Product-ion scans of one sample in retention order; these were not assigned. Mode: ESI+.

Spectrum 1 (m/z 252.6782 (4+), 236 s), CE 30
(122.963 : 44), (123.118 : 100), (138.797 : 47), (143.095 : 66), (171.126 : 66), (202.108 : 52), (311.041 : 41), (724.060 : 42), (811.708 : 49)

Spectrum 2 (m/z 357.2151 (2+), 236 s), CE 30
(81.070 : 12), (123.117 : 38), (143.095 : 24), (159.066 : 29), (184.134 : 12), (202.108 : 29), (216.124 : 100), (217.127 : 10), (250.154 : 26), (416.229 : 11)

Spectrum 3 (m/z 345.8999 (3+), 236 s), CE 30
(123.117 : 100), (167.146 : 23), (193.139 : 38), (202.108 : 63), (245.145 : 27), (497.994 : 24), (621.024 : 24), (664.581 : 22), (755.038 : 24), (856.692 : 22)

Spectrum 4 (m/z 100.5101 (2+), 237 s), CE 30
(55.054 : 13), (56.965 : 13), (59.061 : 100), (60.136 : 11), (70.013 : 22), (79.018 : 63), (86.669 : 11), (88.023 : 19), (150.415 : 12), (196.082 : 11)

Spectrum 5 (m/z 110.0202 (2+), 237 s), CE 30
(77.999 : 46), (87.004 : 100), (88.004 : 9), (89.507 : 45), (98.512 : 49), (99.512 : 8), (110.020 : 30), (113.964 : 25), (131.974 : 17), (154.990 : 8)

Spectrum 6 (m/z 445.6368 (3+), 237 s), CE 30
(144.490 : 53), (148.522 : 49), (185.126 : 42), (202.108 : 82), (334.727 : 70), (363.807 : 51), (532.203 : 44), (585.376 : 100), (915.523 : 62)

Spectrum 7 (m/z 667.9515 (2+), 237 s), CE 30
(161.034 : 68), (184.170 : 88), (191.741 : 77), (281.062 : 71), (301.965 : 66), (458.006 : 75), (490.535 : 66), (517.868 : 75), (868.556 : 75), (1152.765 : 100)

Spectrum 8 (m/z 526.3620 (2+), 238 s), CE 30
(123.117 : 66), (184.171 : 53), (202.108 : 68), (334.728 : 69), (375.768 : 100), (376.271 : 48), (485.285 : 58), (526.365 : 55), (585.376 : 53), (868.552 : 88)

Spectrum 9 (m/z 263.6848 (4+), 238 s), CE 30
(114.566 : 21), (123.117 : 95), (143.095 : 60), (145.050 : 24), (184.134 : 22), (193.139 : 81), (202.108 : 100), (227.140 : 21), (302.198 : 36), (345.238 : 20)

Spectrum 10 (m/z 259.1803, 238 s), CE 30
(58.065 : 62), (81.070 : 66), (84.081 : 37), (123.117 : 100), (171.125 : 39), (202.108 : 38)

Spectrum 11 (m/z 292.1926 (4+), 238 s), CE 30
(123.117 : 100), (127.372 : 19), (143.095 : 55), (184.135 : 22), (193.140 : 67), (202.109 : 71), (216.124 : 35), (284.184 : 22), (302.193 : 24), (391.099 : 20)

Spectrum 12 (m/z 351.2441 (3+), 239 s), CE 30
(123.118 : 100), (143.094 : 40), (184.134 : 26), (193.139 : 50), (202.108 : 93), (302.199 : 38), (324.220 : 31), (334.732 : 37), (881.270 : 24)

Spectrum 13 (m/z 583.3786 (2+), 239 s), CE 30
(123.117 : 59), (149.177 : 38), (152.615 : 40), (160.401 : 43), (202.109 : 56), (216.124 : 100), (240.862 : 41)

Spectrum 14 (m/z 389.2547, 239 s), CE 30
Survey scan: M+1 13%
(102.092 : 100), (123.117 : 89), (163.141 : 39), (202.107 : 84), (284.684 : 71)

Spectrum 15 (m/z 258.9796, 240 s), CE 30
(143.094 : 53), (153.236 : 37), (171.125 : 48), (202.108 : 100)

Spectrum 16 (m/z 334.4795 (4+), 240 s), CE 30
(143.095 : 38), (193.139 : 42), (202.107 : 100), (284.685 : 47), (324.219 : 33), (447.941 : 22), (768.269 : 26), (877.759 : 23)

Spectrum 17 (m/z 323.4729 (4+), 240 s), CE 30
(143.095 : 31), (145.051 : 34), (171.126 : 54), (193.139 : 53), (202.108 : 100), (275.967 : 21), (277.453 : 18), (279.059 : 19), (847.648 : 20), (1245.134 : 21)

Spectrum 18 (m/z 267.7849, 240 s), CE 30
(143.095 : 33), (145.051 : 28), (150.424 : 20), (193.139 : 76), (194.452 : 22), (202.108 : 100), (243.147 : 25)

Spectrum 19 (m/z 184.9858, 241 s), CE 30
(54.268 : 15), (54.485 : 14), (76.156 : 17), (113.963 : 15), (117.980 : 100), (123.581 : 15)

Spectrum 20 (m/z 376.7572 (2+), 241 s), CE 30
(87.652 : 68), (98.946 : 81), (123.117 : 100), (202.108 : 86), (262.706 : 79), (584.562 : 80)

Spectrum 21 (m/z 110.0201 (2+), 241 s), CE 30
(77.999 : 46), (87.004 : 100), (88.004 : 8), (89.507 : 46), (98.512 : 46), (99.512 : 8), (110.020 : 29), (113.964 : 25), (131.974 : 15), (154.991 : 7)

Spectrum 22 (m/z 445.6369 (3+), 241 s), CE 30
(188.017 : 29), (202.109 : 100), (255.963 : 28), (284.187 : 37), (284.684 : 48), (334.731 : 58), (485.289 : 40), (576.373 : 32), (585.378 : 59), (1032.651 : 28)

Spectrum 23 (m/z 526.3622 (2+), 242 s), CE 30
(123.118 : 69), (184.170 : 46), (202.109 : 75), (334.728 : 58), (375.768 : 100), (385.269 : 37), (485.284 : 39), (526.360 : 52), (868.553 : 72), (869.567 : 43)

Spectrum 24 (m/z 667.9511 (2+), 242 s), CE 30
(166.160 : 66), (184.171 : 70), (202.109 : 67), (284.187 : 49), (385.269 : 87), (476.321 : 60), (485.282 : 79), (517.358 : 100), (800.576 : 48), (1151.719 : 77)

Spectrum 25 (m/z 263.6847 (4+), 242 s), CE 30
(123.117 : 100), (143.094 : 52), (175.669 : 19), (193.139 : 62), (193.639 : 21), (202.108 : 91), (224.116 : 19), (302.199 : 48), (345.240 : 31), (759.469 : 24)

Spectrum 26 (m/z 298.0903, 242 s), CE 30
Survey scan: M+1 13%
(66.350 : 26), (149.254 : 28), (258.290 : 31), (298.091 : 100)

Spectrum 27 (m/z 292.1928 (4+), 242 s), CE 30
(123.117 : 94), (143.094 : 40), (147.578 : 28), (193.140 : 28), (202.108 : 100), (216.124 : 61), (282.380 : 29), (302.199 : 33), (443.324 : 27), (592.846 : 29)

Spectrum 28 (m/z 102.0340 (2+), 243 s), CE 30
(56.965 : 20), (58.505 : 7), (59.060 : 4), (67.510 : 13), (70.013 : 37), (79.018 : 100), (79.520 : 4), (81.521 : 7), (88.023 : 22), (90.526 : 18)

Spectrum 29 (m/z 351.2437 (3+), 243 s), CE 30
(121.151 : 24), (123.117 : 76), (123.145 : 20), (143.096 : 25), (193.138 : 37), (202.108 : 100), (284.681 : 25), (313.025 : 22)

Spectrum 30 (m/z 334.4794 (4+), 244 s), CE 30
(143.094 : 32), (184.134 : 15), (193.139 : 54), (202.108 : 100), (203.111 : 16), (284.188 : 24), (284.517 : 14), (284.684 : 30), (302.196 : 28), (345.240 : 20)

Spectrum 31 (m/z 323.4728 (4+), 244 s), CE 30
(143.095 : 23), (171.126 : 47), (186.790 : 16), (193.138 : 24), (202.108 : 100), (247.818 : 15), (258.172 : 23), (278.888 : 19), (284.401 : 15), (845.232 : 15)

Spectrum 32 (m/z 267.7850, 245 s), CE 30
(143.095 : 49), (145.050 : 23), (168.838 : 20), (171.839 : 21), (178.967 : 18), (193.139 : 73), (202.108 : 100), (203.115 : 20), (234.175 : 19), (245.150 : 19)

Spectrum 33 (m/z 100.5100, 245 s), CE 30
(55.054 : 17), (59.060 : 100), (70.013 : 18), (79.018 : 55)

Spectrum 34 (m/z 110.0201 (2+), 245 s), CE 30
(77.999 : 45), (87.004 : 100), (88.004 : 9), (89.507 : 42), (98.512 : 46), (99.512 : 7), (110.020 : 28), (113.964 : 26), (131.974 : 15), (154.990 : 6)

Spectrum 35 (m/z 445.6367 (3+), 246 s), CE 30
(184.170 : 29), (202.109 : 100), (279.477 : 24), (284.186 : 26), (284.684 : 29), (302.198 : 28), (334.729 : 51), (485.286 : 33), (585.377 : 61), (828.265 : 25)

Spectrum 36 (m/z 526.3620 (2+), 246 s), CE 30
(123.117 : 81), (184.172 : 60), (202.108 : 57), (284.188 : 57), (334.730 : 74), (375.766 : 100), (485.286 : 76), (547.206 : 41), (585.373 : 41), (868.552 : 78)

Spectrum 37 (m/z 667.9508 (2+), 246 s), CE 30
(184.170 : 100), (202.108 : 80), (285.181 : 71), (385.270 : 94), (476.317 : 64), (517.357 : 62), (517.861 : 60), (667.953 : 82), (868.557 : 87), (1151.718 : 58)

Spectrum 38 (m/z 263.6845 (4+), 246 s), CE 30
(123.117 : 100), (129.484 : 23), (143.094 : 51), (145.050 : 26), (193.139 : 51), (202.108 : 85), (205.039 : 25), (302.197 : 39), (564.044 : 26), (651.407 : 31)

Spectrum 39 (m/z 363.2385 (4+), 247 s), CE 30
(184.134 : 67), (188.109 : 52), (202.109 : 100), (221.438 : 37), (585.266 : 58)

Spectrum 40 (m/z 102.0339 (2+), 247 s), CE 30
(56.965 : 21), (58.505 : 9), (59.061 : 5), (67.510 : 16), (70.013 : 35), (79.018 : 100), (79.520 : 6), (81.521 : 9), (88.023 : 24), (90.526 : 26)

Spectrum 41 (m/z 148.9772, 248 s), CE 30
(121.029 : 100), (121.039 : 31), (126.972 : 70), (144.982 : 22)

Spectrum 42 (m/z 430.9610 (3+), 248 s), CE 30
(159.066 : 11), (202.109 : 6), (216.123 : 100), (216.150 : 4), (217.126 : 14), (242.139 : 5)

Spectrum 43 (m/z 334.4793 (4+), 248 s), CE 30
(143.094 : 33), (184.133 : 23), (184.170 : 19), (193.139 : 42), (202.108 : 100), (302.196 : 29), (316.305 : 16), (324.217 : 14), (345.240 : 23), (1268.878 : 17)

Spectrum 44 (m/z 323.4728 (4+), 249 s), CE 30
(143.095 : 19), (145.051 : 19), (171.126 : 34), (193.139 : 22), (202.108 : 100), (245.152 : 20), (258.170 : 18), (284.188 : 21), (284.683 : 25), (973.949 : 17)

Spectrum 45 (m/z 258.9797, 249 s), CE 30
(143.094 : 53), (156.138 : 37), (171.126 : 39), (202.108 : 100)

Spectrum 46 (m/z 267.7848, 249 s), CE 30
(143.094 : 68), (145.050 : 23), (150.056 : 20), (165.603 : 21), (171.039 : 19), (183.369 : 21), (193.139 : 80), (202.107 : 100), (221.759 : 21)

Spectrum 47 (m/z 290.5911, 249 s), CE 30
(193.139 : 79), (202.108 : 100), (224.499 : 55)

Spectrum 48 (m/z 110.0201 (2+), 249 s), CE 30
(77.999 : 46), (87.004 : 100), (88.004 : 9), (89.507 : 49), (98.512 : 49), (99.512 : 8), (110.020 : 34), (113.964 : 27), (131.974 : 16), (154.990 : 8)

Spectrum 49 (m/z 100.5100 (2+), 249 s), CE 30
(49.312 : 8), (56.965 : 10), (59.061 : 100), (60.044 : 16), (70.013 : 12), (76.313 : 8), (79.018 : 28), (82.336 : 9), (88.023 : 10), (143.240 : 12)

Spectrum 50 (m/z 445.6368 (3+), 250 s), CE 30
(157.142 : 35), (202.108 : 100), (234.180 : 39), (284.187 : 58), (285.185 : 55), (334.729 : 48), (426.283 : 37), (485.289 : 41), (585.373 : 44), (801.727 : 32)

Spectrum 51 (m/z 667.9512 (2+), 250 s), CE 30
(166.159 : 34), (184.170 : 100), (202.108 : 74), (375.767 : 47), (385.270 : 47), (476.319 : 62), (485.284 : 47), (667.955 : 36), (768.466 : 43), (868.547 : 46)

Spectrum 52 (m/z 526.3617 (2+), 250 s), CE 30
(123.117 : 83), (153.766 : 47), (184.171 : 62), (202.108 : 75), (300.694 : 46), (334.730 : 62), (375.767 : 76), (485.287 : 100), (526.364 : 55), (868.553 : 72)

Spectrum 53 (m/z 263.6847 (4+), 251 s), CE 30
(123.117 : 94), (143.095 : 53), (158.894 : 26), (162.075 : 28), (193.140 : 61), (193.642 : 39), (202.109 : 100), (302.197 : 54), (512.709 : 27), (837.780 : 29)

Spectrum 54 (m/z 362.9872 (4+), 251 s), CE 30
(193.139 : 34), (202.108 : 100), (216.123 : 41), (245.152 : 31), (256.700 : 37), (284.684 : 38), (426.452 : 28), (892.428 : 32)

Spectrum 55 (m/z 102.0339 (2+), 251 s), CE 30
(56.965 : 23), (58.505 : 10), (59.060 : 7), (67.510 : 14), (70.013 : 39), (76.515 : 4), (79.018 : 100), (81.521 : 9), (88.023 : 26), (90.526 : 26)

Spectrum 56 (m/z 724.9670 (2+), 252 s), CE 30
(151.578 : 31), (158.529 : 28), (184.171 : 25), (202.107 : 33), (216.124 : 100), (257.207 : 28), (458.764 : 28), (630.357 : 28)

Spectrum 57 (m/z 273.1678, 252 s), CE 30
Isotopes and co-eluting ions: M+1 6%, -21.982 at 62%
(53.576 : 6), (273.168 : 100)

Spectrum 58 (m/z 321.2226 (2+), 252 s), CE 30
(75.195 : 41), (102.092 : 96), (123.117 : 52), (125.255 : 37), (155.739 : 42), (193.138 : 90), (200.130 : 33), (202.108 : 100), (221.198 : 33), (436.194 : 36)

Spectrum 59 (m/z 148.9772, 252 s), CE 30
(48.040 : 18), (51.075 : 20), (85.053 : 18), (108.044 : 30), (121.028 : 100), (121.039 : 31), (126.972 : 79)

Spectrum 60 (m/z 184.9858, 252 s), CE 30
(63.564 : 19), (116.972 : 28), (117.980 : 100)

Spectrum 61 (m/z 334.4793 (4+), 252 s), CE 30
(143.094 : 45), (184.134 : 16), (193.139 : 72), (202.108 : 100), (245.151 : 23), (284.188 : 20), (284.686 : 25), (302.196 : 28), (585.383 : 18), (990.062 : 16)

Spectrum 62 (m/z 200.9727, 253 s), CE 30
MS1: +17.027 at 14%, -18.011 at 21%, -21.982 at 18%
(57.070 : 90), (58.065 : 64), (70.970 : 46), (114.972 : 100)

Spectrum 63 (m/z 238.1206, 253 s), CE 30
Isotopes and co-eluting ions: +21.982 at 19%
(89.060 : 24), (98.097 : 43), (117.498 : 15), (150.700 : 15), (156.138 : 100), (157.440 : 18)

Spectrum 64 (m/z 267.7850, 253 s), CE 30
(143.094 : 56), (145.050 : 29), (184.134 : 16), (193.139 : 75), (202.108 : 100), (203.111 : 10), (223.488 : 15), (227.139 : 11), (243.147 : 14), (245.150 : 24)

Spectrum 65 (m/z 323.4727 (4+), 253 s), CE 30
(140.331 : 14), (143.094 : 19), (145.051 : 18), (148.788 : 14), (171.126 : 25), (193.139 : 27), (202.108 : 100), (205.734 : 12), (205.951 : 12), (284.684 : 23)

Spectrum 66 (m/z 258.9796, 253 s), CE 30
(143.095 : 52), (171.128 : 47), (184.134 : 48), (202.108 : 100)

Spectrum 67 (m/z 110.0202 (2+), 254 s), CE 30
(77.999 : 47), (87.004 : 100), (88.004 : 9), (89.507 : 50), (98.512 : 53), (99.512 : 8), (110.020 : 40), (113.964 : 27), (131.974 : 16), (154.990 : 9)

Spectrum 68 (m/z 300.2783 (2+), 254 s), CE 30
(140.144 : 100), (207.671 : 11), (263.734 : 32), (321.280 : 14), (347.290 : 11), (348.290 : 19), (460.413 : 67), (461.415 : 16), (486.429 : 25), (487.426 : 14)

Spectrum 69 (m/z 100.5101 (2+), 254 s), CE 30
(59.061 : 100), (60.044 : 6), (67.510 : 12), (70.013 : 13), (76.963 : 6), (79.018 : 22), (88.023 : 13), (94.263 : 7)

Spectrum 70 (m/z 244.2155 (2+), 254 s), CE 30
(54.649 : 8), (58.065 : 100), (90.968 : 11), (94.385 : 9), (140.144 : 59), (171.127 : 13), (207.672 : 47), (208.172 : 23), (348.288 : 28), (374.306 : 17)

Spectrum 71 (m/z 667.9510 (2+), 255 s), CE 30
(184.170 : 93), (202.108 : 100), (375.768 : 47), (385.271 : 61), (476.320 : 68), (476.822 : 50), (485.285 : 80), (585.377 : 46), (667.951 : 52), (1151.737 : 68)

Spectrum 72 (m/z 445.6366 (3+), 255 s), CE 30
(202.108 : 100), (261.260 : 32), (284.189 : 64), (284.684 : 34), (285.188 : 36), (334.731 : 50), (485.291 : 34), (585.378 : 73), (862.911 : 34), (1183.516 : 34)

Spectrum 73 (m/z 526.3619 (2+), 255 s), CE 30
(202.107 : 61), (256.915 : 47), (311.681 : 46), (325.729 : 55), (334.728 : 100), (448.368 : 48), (485.286 : 56), (530.052 : 48), (727.674 : 50), (868.556 : 86)

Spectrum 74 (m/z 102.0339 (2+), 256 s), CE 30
(56.965 : 20), (58.505 : 8), (59.060 : 13), (67.510 : 16), (70.013 : 30), (79.018 : 100), (81.521 : 8), (85.029 : 4), (88.023 : 23), (90.526 : 28)

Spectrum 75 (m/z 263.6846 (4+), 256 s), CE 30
(123.117 : 97), (124.109 : 33), (137.670 : 34), (193.140 : 51), (195.308 : 36), (202.108 : 100), (302.199 : 46), (355.938 : 35), (471.237 : 38), (668.925 : 34)

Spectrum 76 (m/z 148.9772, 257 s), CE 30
(70.072 : 14), (121.029 : 100), (121.038 : 21), (126.972 : 45), (140.067 : 14)

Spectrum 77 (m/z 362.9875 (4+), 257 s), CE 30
(166.259 : 61), (175.625 : 52), (202.107 : 93), (216.124 : 100), (284.685 : 73), (297.329 : 56), (328.583 : 55), (420.696 : 47), (889.521 : 60), (1107.916 : 56)

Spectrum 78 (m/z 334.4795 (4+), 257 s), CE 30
(143.096 : 56), (146.541 : 29), (184.133 : 29), (193.140 : 79), (202.108 : 100), (284.684 : 50), (302.198 : 30), (381.589 : 32), (626.170 : 31), (649.110 : 29)

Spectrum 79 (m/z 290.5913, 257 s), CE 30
(202.108 : 100)

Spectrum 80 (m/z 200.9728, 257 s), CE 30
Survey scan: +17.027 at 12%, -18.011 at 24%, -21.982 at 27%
(55.934 : 60), (57.070 : 53), (58.065 : 88), (100.085 : 54), (102.092 : 86), (114.972 : 100), (118.105 : 61), (118.888 : 46), (138.949 : 53)

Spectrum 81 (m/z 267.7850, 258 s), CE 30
(143.095 : 61), (145.050 : 29), (162.077 : 12), (184.134 : 20), (193.139 : 75), (193.641 : 12), (202.108 : 100), (203.111 : 11), (234.179 : 10), (245.150 : 20)

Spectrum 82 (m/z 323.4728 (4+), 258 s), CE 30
(171.127 : 36), (184.134 : 38), (193.141 : 36), (202.108 : 100), (275.509 : 26), (312.715 : 25), (837.813 : 28)

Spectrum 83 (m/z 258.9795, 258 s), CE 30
(148.436 : 45), (202.108 : 100)

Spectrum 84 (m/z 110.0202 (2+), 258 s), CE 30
(77.999 : 38), (87.004 : 100), (88.004 : 7), (89.507 : 41), (98.512 : 47), (99.512 : 7), (110.020 : 29), (113.964 : 22), (131.974 : 14), (154.990 : 6)

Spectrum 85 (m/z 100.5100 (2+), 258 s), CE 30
(51.388 : 9), (55.054 : 11), (59.060 : 100), (60.044 : 12), (69.844 : 8), (70.013 : 13), (79.018 : 38), (88.023 : 18), (102.549 : 8), (193.828 : 9)

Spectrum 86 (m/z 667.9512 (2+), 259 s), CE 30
(162.680 : 39), (184.171 : 100), (202.110 : 54), (385.270 : 48), (476.320 : 49), (476.813 : 48), (485.298 : 44), (517.852 : 41), (667.952 : 46), (768.462 : 53)

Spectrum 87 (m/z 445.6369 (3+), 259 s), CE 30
(150.678 : 36), (162.076 : 42), (202.108 : 100), (284.186 : 47), (287.262 : 43), (334.731 : 57), (485.287 : 57), (585.372 : 64)

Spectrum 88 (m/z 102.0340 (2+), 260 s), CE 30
(56.965 : 24), (59.060 : 15), (67.510 : 12), (70.013 : 27), (79.018 : 100), (81.521 : 19), (88.023 : 23), (90.526 : 57), (99.531 : 11), (102.034 : 34)

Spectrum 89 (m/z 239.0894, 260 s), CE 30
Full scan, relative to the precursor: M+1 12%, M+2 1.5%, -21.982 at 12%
(239.089 : 100)

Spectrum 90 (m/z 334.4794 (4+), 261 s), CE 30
(143.095 : 28), (160.909 : 27), (184.133 : 30), (184.600 : 24), (193.139 : 51), (202.108 : 100), (266.865 : 27), (270.626 : 28), (284.685 : 34), (345.792 : 27)

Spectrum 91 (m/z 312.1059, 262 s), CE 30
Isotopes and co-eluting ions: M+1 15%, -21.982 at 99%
(73.910 : 16), (120.966 : 19), (280.080 : 20), (297.944 : 20), (312.105 : 100)

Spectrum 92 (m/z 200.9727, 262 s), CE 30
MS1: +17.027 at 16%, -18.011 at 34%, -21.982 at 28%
(78.286 : 87), (114.971 : 100), (123.265 : 87)

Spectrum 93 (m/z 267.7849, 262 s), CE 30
(143.094 : 43), (193.140 : 65), (199.289 : 30), (202.108 : 100)

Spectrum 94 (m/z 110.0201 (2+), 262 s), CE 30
(77.999 : 42), (87.004 : 100), (88.004 : 8), (89.507 : 48), (98.512 : 52), (99.512 : 8), (110.020 : 38), (113.964 : 24), (131.974 : 15), (154.990 : 8)

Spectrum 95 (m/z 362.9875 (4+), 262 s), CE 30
(190.218 : 41), (202.108 : 100)

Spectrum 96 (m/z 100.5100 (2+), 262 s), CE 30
(55.054 : 13), (59.060 : 100), (60.044 : 13), (79.018 : 26), (90.526 : 12), (155.510 : 8), (162.073 : 8)

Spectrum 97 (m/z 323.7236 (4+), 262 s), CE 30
(134.851 : 31), (143.095 : 43), (151.591 : 39), (193.140 : 40), (202.108 : 100), (405.350 : 32), (611.667 : 35), (770.792 : 29), (804.398 : 31), (813.529 : 31)

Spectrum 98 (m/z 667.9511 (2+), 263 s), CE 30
(184.170 : 100), (201.290 : 41), (202.109 : 68), (271.395 : 37), (302.200 : 46), (485.286 : 47), (579.407 : 43)

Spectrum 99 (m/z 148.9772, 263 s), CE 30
(61.025 : 12), (108.045 : 21), (121.029 : 100), (121.039 : 20), (126.972 : 38)

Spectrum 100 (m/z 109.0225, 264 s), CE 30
(42.034 : 21), (77.999 : 39), (86.007 : 10), (87.004 : 100), (96.009 : 4)

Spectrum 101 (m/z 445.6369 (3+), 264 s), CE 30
(183.504 : 34), (202.109 : 100), (285.183 : 39), (338.468 : 33), (1019.355 : 36), (1069.242 : 37)

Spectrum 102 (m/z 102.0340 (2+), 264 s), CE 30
(56.965 : 26), (59.060 : 13), (67.510 : 14), (70.013 : 26), (79.018 : 100), (81.521 : 18), (88.023 : 23), (90.526 : 62), (99.531 : 10), (102.034 : 40)

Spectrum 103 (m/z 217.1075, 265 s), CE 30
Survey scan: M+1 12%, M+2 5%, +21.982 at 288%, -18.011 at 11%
(69.895 : 28), (111.044 : 67), (155.070 : 87), (173.081 : 42), (217.105 : 100)

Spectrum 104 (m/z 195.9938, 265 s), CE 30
(45.034 : 18), (63.927 : 16), (92.967 : 23), (126.972 : 23), (131.952 : 20), (153.078 : 100), (154.968 : 21)

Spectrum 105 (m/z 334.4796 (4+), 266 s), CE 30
(142.719 : 30), (193.139 : 69), (202.108 : 100), (284.682 : 35), (302.199 : 45), (458.145 : 34), (485.291 : 42), (1261.850 : 44)

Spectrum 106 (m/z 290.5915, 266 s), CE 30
(202.107 : 100), (204.036 : 77)

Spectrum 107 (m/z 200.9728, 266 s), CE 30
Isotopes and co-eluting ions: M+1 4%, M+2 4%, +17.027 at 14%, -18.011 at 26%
(51.905 : 84), (101.042 : 87), (102.091 : 100), (182.146 : 97)

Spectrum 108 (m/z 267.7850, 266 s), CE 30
(81.070 : 77), (84.081 : 53), (102.091 : 50), (123.117 : 100), (136.061 : 46), (167.930 : 36), (202.108 : 58)

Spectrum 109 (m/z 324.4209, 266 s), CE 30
(170.895 : 46), (202.108 : 100)

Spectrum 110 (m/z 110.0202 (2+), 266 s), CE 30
(77.999 : 44), (87.004 : 100), (88.004 : 8), (89.507 : 53), (98.512 : 56), (99.512 : 8), (110.020 : 44), (113.964 : 25), (131.974 : 15), (154.991 : 9)

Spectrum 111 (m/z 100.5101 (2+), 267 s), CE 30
(57.638 : 6), (59.061 : 100), (60.045 : 16), (70.013 : 12), (72.045 : 6), (79.018 : 13), (83.013 : 7), (90.526 : 8), (106.826 : 6), (157.664 : 6)

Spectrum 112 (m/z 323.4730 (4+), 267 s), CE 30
(134.780 : 44), (171.125 : 47), (202.108 : 100), (623.552 : 51)

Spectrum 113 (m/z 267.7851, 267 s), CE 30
(143.095 : 44), (185.772 : 35), (193.139 : 94), (202.108 : 100)

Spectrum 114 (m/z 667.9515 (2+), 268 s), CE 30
(181.055 : 57), (184.171 : 100), (284.188 : 54), (302.192 : 63), (1080.100 : 65)

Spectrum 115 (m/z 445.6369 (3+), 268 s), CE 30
(146.276 : 47), (189.602 : 46), (202.108 : 100), (284.685 : 59), (577.385 : 43), (585.374 : 60)

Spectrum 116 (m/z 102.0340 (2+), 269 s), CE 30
(56.965 : 29), (59.060 : 13), (67.510 : 14), (70.013 : 31), (79.018 : 100), (81.521 : 24), (88.023 : 24), (90.526 : 67), (99.531 : 13), (102.034 : 45)

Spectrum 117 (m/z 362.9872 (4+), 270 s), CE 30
(184.336 : 67), (202.109 : 100), (530.407 : 83), (688.186 : 84)

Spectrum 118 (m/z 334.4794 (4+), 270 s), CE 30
(193.138 : 69), (202.107 : 100), (284.688 : 56), (381.075 : 45), (628.977 : 47)

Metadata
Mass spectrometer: Thermo Orbitrap Exploris 120
Group: psychrophile
Method: positive ion mode
Treatment: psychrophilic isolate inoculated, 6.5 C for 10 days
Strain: isolate B61
Material: sterilized milk culture
Sample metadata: chromatography: Reversed phase; ACQUITY UPLC HSS T3 (150 x 2.1mm,1.8um)
Study: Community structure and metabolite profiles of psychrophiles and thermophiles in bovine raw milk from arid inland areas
